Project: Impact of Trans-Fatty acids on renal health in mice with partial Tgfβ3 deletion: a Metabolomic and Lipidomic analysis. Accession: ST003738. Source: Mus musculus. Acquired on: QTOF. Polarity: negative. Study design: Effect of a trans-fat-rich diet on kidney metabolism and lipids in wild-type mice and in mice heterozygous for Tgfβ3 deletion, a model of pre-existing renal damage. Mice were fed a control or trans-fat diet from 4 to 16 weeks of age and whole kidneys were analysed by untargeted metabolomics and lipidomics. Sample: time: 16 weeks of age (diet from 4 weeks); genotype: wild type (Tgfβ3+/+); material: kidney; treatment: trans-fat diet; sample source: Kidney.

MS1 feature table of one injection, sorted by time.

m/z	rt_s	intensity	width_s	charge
297.827	1334	1.2e3	65	-
805.069	1334	1.1e3	29	-
815.100	1334	9.8e2	30	-
236.945	1335	1.2e3	7	-
800.116	1335	1.1e3	30	-
204.891	1335	1.1e3	12	-
903.113	1335	9.9e2	14	-
184.920	1335	9.3e2	26	-
340.858	1336	2.2e3	253	-
162.933	1336	1.2e3	97	-
542.823	1336	1.2e3	43	-
104.996	1337	9.9e2	20	-
592.834	1337	9.4e2	21	-
257.920	1338	1.1e3	37	-
460.991	1338	9.8e2	7	-
321.893	1339	1.3e3	32	-
550.799	1339	1.1e3	84	-
470.841	1339	9.8e2	12	-
232.892	1339	9.3e2	22	-
1332.228	1340	1.1e3	30	1
1323.202	1341	1.5e3	78	1
178.950	1341	1.4e3	160	-
1322.204	1341	1.1e3	65	-
573.789	1342	1.4e3	754	-
371.002	1342	9.9e2	35	-
328.982	1343	2.2e3	128	-
216.872	1343	1.3e3	69	-
181.992	1344	1.5e3	141	-
116.986	1344	1.2e3	9	-
545.969	1344	1.1e3	14	-
556.814	1344	1.1e3	11	-
276.900	1344	1.0e3	14	-
1346.227	1344	9.5e2	30	-
814.100	1345	1.4e3	557	-
250.983	1345	1.2e3	149	-
270.980	1345	1.1e3	7	-
291.882	1345	1.0e3	11	-
330.892	1345	9.9e2	7	-
377.949	1345	9.8e2	11	-
393.894	1346	1.0e3	48	-
